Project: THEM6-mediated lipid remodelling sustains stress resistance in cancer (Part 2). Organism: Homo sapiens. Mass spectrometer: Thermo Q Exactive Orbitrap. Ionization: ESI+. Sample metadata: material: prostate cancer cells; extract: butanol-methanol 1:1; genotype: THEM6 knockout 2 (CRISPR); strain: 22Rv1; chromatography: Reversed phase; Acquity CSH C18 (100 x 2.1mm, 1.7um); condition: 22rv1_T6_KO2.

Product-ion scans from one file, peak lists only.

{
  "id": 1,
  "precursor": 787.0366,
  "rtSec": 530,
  "mz_array": [184.0734, 185.0770],
  "intensity_array": [999, 25]
}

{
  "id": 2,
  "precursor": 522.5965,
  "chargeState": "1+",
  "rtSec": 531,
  "mz_array": [52.5502, 56.3797, 63.5667, 91.3667, 93.7190, 120.4549, 140.2077, 522.5977],
  "intensity_array": [12, 11, 12, 43, 15, 13, 14, 999]
}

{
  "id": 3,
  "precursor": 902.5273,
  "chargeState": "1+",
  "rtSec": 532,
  "mz_array": [83.8746, 85.0318, 86.0962, 86.9544, 146.9819, 456.4539, 521.0480, 599.4990, 608.1782, 723.4868, 782.5657, 858.4757],
  "intensity_array": [111, 99, 163, 121, 542, 140, 128, 679, 127, 572, 999, 131]
}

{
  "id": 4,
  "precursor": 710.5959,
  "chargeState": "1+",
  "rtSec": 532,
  "mz_array": [138.9191, 145.8147, 206.1222, 245.2827, 264.2688, 333.3618, 337.8830, 383.0382, 388.2887, 508.2590, 530.5286, 548.5452, 710.5972],
  "intensity_array": [32, 29, 36, 31, 999, 35, 34, 35, 37, 36, 57, 36, 76]
}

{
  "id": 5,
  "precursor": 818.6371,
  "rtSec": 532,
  "mz_array": [184.0736, 632.5740, 633.5733, 677.5458, 760.5750],
  "intensity_array": [999, 23, 165, 31, 67]
}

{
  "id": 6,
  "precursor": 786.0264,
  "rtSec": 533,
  "mz_array": [184.0735],
  "intensity_array": [999]
}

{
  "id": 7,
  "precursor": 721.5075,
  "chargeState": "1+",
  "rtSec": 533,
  "mz_array": [59.0608, 184.0735, 185.0772, 580.5248],
  "intensity_array": [999, 558, 40, 24]
}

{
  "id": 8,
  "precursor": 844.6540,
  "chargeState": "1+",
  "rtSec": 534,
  "mz_array": [71.0992, 82.0188, 184.0735, 263.9970, 336.2036, 380.3296, 571.3765, 759.3047, 786.5933],
  "intensity_array": [30, 28, 999, 37, 36, 29, 33, 31, 138]
}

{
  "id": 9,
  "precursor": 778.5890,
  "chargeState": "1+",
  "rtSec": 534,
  "mz_array": [116.1436, 332.6877, 488.4532, 593.5502],
  "intensity_array": [999, 22, 24, 28]
}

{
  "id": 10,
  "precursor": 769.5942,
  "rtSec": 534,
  "mz_array": [184.0735, 185.0772, 339.2892, 340.2930, 628.5387, 769.5907],
  "intensity_array": [999, 107, 52, 36, 180, 35]
}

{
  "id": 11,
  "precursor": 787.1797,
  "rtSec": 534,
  "mz_array": [86.0965, 184.0735, 185.0770],
  "intensity_array": [24, 999, 48]
}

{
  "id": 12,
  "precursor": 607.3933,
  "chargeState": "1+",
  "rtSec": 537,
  "mz_array": [164.9714, 380.3362, 439.1994, 495.2676, 551.3282],
  "intensity_array": [101, 124, 219, 999, 561]
}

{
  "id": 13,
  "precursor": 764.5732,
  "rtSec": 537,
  "mz_array": [60.0811, 102.1279, 184.0736, 185.0768, 186.0778],
  "intensity_array": [38, 999, 184, 47, 78]
}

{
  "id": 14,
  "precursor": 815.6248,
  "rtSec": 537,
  "mz_array": [184.0733, 185.0770, 186.0779, 631.5658],
  "intensity_array": [999, 350, 192, 164]
}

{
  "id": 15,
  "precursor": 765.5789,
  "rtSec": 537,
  "mz_array": [102.1279, 103.1309, 164.0084, 184.0740, 185.0769, 625.5145],
  "intensity_array": [999, 123, 21, 79, 27, 26]
}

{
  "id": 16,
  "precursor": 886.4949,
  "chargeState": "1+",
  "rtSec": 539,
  "mz_array": [118.9420, 177.1428, 312.2078, 333.6902, 488.3904, 566.9484, 593.6144, 628.0967, 772.8190, 783.8584, 788.5196],
  "intensity_array": [53, 58, 59, 64, 68, 55, 64, 71, 67, 64, 999]
}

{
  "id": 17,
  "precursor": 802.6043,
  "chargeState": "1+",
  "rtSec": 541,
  "mz_array": [59.0607, 63.8957, 130.8363, 184.0727, 603.5369, 798.3588],
  "intensity_array": [931, 62, 63, 174, 999, 97]
}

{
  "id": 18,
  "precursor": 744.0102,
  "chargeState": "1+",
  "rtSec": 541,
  "mz_array": [69.0701, 81.0700, 83.0856, 95.0856, 97.1012, 109.1013, 111.1169, 121.1012, 135.1168, 247.2420, 265.2526, 308.2949, 339.2897, 603.5351],
  "intensity_array": [22, 29, 31, 42, 29, 26, 20, 27, 29, 22, 93, 26, 33, 999]
}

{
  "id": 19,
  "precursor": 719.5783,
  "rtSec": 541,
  "mz_array": [86.0963, 184.0735, 185.0770, 577.5162, 578.5225, 719.5768],
  "intensity_array": [22, 999, 134, 28, 347, 37]
}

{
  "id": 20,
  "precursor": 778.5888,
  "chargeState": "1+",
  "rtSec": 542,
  "mz_array": [74.0965, 116.1435, 184.0731],
  "intensity_array": [33, 999, 105]
}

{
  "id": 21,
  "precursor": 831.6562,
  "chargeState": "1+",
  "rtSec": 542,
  "mz_array": [63.9724, 88.1121, 97.0269, 105.9708, 152.1454, 160.1735, 176.9138, 184.0733, 603.5328, 824.1628],
  "intensity_array": [46, 262, 58, 64, 61, 71, 73, 134, 999, 67]
}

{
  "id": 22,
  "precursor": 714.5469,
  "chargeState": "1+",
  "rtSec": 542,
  "mz_array": [227.0613, 229.1880, 325.2729, 339.2902],
  "intensity_array": [160, 149, 999, 717]
}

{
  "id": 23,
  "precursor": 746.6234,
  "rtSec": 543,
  "mz_array": [69.0702, 81.0699, 83.0856, 95.0856, 97.1012, 109.1014, 121.1012, 135.1169, 184.0734, 185.0770, 265.2525, 266.2558, 603.5345, 604.5381, 605.5413, 606.5438],
  "intensity_array": [25, 27, 32, 40, 26, 24, 27, 25, 333, 48, 48, 40, 83, 151, 999, 22]
}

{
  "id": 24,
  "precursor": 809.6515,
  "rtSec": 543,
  "mz_array": [86.0963, 146.9821, 184.0734, 626.5182, 750.5037],
  "intensity_array": [52, 71, 999, 76, 21]
}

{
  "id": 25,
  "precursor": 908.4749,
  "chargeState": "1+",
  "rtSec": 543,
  "mz_array": [63.0688, 89.9762, 90.9673, 191.0900, 242.0055, 297.1817, 300.2278, 554.5938, 788.5177, 789.5120],
  "intensity_array": [33, 40, 34, 37, 49, 49, 38, 43, 999, 46]
}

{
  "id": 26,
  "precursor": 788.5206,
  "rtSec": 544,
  "mz_array": [86.0964, 184.0734, 185.0769, 186.0778],
  "intensity_array": [21, 999, 209, 64]
}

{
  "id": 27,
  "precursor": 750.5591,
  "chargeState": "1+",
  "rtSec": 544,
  "mz_array": [88.1122, 184.0734],
  "intensity_array": [999, 77]
}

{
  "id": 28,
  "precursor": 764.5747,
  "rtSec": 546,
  "mz_array": [60.0811, 102.1278, 184.0740],
  "intensity_array": [26, 999, 27]
}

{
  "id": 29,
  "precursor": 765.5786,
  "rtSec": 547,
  "mz_array": [102.1279, 103.1311, 164.0082, 625.5173],
  "intensity_array": [999, 130, 64, 28]
}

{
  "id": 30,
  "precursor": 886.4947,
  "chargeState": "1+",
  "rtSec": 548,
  "mz_array": [75.9667, 85.9872, 309.0982, 386.0833, 446.1493, 657.3867, 737.7938, 763.2894, 788.5179],
  "intensity_array": [42, 40, 45, 59, 49, 55, 50, 53, 999]
}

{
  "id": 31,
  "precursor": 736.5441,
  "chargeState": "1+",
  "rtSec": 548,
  "mz_array": [74.0966, 97.0514, 184.0739, 275.1053, 357.2216],
  "intensity_array": [999, 42, 209, 47, 43]
}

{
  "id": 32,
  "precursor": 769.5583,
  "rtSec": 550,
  "mz_array": [93.0699, 95.0855, 184.0735, 207.0706, 293.2289, 341.3069, 627.5297, 628.5380, 629.5530],
  "intensity_array": [26, 28, 999, 22, 24, 43, 35, 534, 220]
}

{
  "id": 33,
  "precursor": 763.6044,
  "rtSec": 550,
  "mz_array": [102.1276, 184.0734, 185.0769, 763.5944],
  "intensity_array": [58, 999, 131, 44]
}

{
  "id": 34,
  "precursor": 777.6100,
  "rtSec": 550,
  "mz_array": [79.0547, 81.0702, 93.0701, 95.0856, 105.0703, 116.1438, 131.0854, 184.0734, 185.0775, 186.0776, 307.3007, 308.3031, 385.2736, 386.2769, 392.2924, 393.2938, 493.1884],
  "intensity_array": [25, 29, 29, 36, 20, 79, 30, 999, 320, 242, 31, 24, 256, 356, 131, 136, 24]
}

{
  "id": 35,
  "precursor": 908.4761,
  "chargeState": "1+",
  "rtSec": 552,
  "mz_array": [88.0179, 143.9006, 309.1347, 528.4518, 585.5967, 653.7821, 738.3200, 788.5199],
  "intensity_array": [45, 56, 52, 62, 69, 67, 62, 999]
}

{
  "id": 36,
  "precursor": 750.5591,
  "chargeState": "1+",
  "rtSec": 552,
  "mz_array": [88.1122, 184.0738],
  "intensity_array": [999, 25]
}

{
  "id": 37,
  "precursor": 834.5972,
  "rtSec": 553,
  "mz_array": [67.0826, 109.0013, 111.9089, 146.9819, 271.1964, 542.0980, 651.5323, 659.4849, 775.5216, 796.1581, 834.5936],
  "intensity_array": [127, 149, 131, 765, 153, 169, 999, 166, 216, 196, 535]
}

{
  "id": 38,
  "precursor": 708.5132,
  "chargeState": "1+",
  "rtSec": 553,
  "mz_array": [64.0138, 203.8578, 307.1879, 324.7747, 495.2670, 551.3250, 607.3933, 663.4506],
  "intensity_array": [71, 86, 110, 85, 535, 866, 999, 576]
}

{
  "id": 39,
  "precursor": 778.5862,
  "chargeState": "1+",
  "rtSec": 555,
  "mz_array": [114.0602, 115.9774, 116.1435, 128.9523, 136.8931, 159.8075, 164.0086, 184.0735, 191.9190, 244.9290, 389.3051, 390.2769, 637.5153, 775.3508],
  "intensity_array": [27, 27, 999, 28, 28, 29, 37, 48, 30, 30, 175, 40, 56, 40]
}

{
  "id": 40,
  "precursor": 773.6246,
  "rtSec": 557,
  "mz_array": [184.0734, 185.0770, 632.5542, 773.6202],
  "intensity_array": [999, 122, 22, 27]
}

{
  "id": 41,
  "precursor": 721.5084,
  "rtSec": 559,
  "mz_array": [59.0607, 184.0734, 185.0770],
  "intensity_array": [284, 999, 106]
}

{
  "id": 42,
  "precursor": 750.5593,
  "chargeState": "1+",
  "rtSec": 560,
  "mz_array": [88.1122, 184.0735],
  "intensity_array": [999, 50]
}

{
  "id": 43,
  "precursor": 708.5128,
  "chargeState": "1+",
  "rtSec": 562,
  "mz_array": [69.0088, 123.0630, 290.7225, 384.1943, 450.9703, 495.2642, 551.3270, 580.1710, 607.3905, 663.4518, 668.7089],
  "intensity_array": [116, 183, 138, 160, 175, 236, 819, 170, 999, 504, 167]
}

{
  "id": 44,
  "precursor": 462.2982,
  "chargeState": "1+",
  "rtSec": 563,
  "mz_array": [76.9181, 90.0283, 155.0099, 162.1589, 197.1227, 223.2009, 300.0877, 323.0391, 426.2631],
  "intensity_array": [769, 781, 816, 749, 798, 746, 999, 749, 907]
}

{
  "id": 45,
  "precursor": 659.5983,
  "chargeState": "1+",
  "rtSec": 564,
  "mz_array": [77.8861, 95.0854, 106.0649, 225.1033, 338.7316, 659.5956],
  "intensity_array": [138, 217, 266, 247, 145, 999]
}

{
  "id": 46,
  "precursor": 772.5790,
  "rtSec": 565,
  "mz_array": [184.0734, 631.5566],
  "intensity_array": [999, 46]
}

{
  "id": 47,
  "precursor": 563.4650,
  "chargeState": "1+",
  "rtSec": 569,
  "mz_array": [91.1082, 254.1929, 451.8721, 563.4651],
  "intensity_array": [44, 48, 56, 999]
}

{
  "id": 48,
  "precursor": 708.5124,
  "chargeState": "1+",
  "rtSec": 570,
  "mz_array": [88.9418, 202.9127, 383.8609, 444.1841, 495.2639, 551.3315, 607.3901, 663.4482],
  "intensity_array": [172, 137, 183, 153, 519, 908, 999, 602]
}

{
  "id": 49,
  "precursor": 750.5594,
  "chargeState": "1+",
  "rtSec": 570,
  "mz_array": [88.1122, 120.9662, 164.0083, 587.5431, 707.4987],
  "intensity_array": [999, 48, 112, 33, 84]
}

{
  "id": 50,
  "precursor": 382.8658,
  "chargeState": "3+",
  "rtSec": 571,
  "mz_array": [142.9484, 164.9301, 244.8970, 262.9073, 266.8781, 284.8890, 346.8436, 364.8550],
  "intensity_array": [67, 623, 59, 159, 384, 999, 43, 39]
}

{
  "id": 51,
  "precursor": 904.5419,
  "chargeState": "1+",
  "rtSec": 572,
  "mz_array": [66.0207, 146.9817, 389.2720, 432.8363, 601.5122, 725.5110, 784.5867],
  "intensity_array": [118, 437, 124, 131, 450, 623, 999]
}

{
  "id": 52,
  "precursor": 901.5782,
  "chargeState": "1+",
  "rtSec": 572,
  "mz_array": [100.9323, 151.0606, 225.8887, 402.0469, 480.1335, 540.0591, 598.5504, 628.2308, 722.2914, 722.5388, 781.6086],
  "intensity_array": [142, 140, 215, 164, 187, 176, 640, 186, 199, 999, 630]
}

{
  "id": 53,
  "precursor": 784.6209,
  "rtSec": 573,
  "mz_array": [86.0964, 146.9818, 184.0734, 579.5303, 601.5160, 725.5135],
  "intensity_array": [66, 206, 999, 59, 145, 103]
}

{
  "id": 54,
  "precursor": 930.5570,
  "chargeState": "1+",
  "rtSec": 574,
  "mz_array": [115.9178, 146.9819, 376.1781, 541.5566, 627.5286, 751.5206, 810.5914],
  "intensity_array": [77, 411, 91, 110, 502, 512, 999]
}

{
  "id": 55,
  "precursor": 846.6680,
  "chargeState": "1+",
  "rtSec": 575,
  "mz_array": [184.0733, 661.5989, 788.6220, 814.7364],
  "intensity_array": [999, 75, 132, 20]
}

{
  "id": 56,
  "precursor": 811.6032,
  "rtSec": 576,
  "mz_array": [86.0965, 146.9819, 184.0734, 628.5355, 752.5287, 811.6001],
  "intensity_array": [34, 51, 999, 39, 22, 23]
}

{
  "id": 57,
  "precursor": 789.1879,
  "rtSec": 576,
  "mz_array": [86.0964, 184.0733, 185.0768],
  "intensity_array": [21, 999, 53]
}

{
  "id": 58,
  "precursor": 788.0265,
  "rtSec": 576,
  "mz_array": [184.0733],
  "intensity_array": [999]
}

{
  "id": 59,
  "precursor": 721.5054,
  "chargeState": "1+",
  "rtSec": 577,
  "mz_array": [59.0607, 160.9730, 184.0735, 240.0626, 630.7664],
  "intensity_array": [999, 70, 403, 78, 71]
}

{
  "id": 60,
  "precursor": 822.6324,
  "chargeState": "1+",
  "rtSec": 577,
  "mz_array": [59.8951, 72.0862, 115.1181, 184.0734, 557.2939, 681.5759, 709.2069],
  "intensity_array": [32, 35, 43, 999, 42, 58, 45]
}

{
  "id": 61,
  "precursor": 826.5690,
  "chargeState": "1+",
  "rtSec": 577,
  "mz_array": [71.9709, 86.0965, 162.9559, 182.8991, 184.0735, 193.2396, 496.6519, 578.4136, 631.7729, 657.5037, 767.4888],
  "intensity_array": [24, 40, 183, 28, 999, 27, 36, 34, 34, 30, 135]
}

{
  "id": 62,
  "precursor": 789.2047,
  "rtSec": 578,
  "mz_array": [86.0965, 184.0734, 185.0769],
  "intensity_array": [22, 999, 45]
}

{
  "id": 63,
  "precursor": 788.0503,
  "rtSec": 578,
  "mz_array": [184.0734],
  "intensity_array": [999]
}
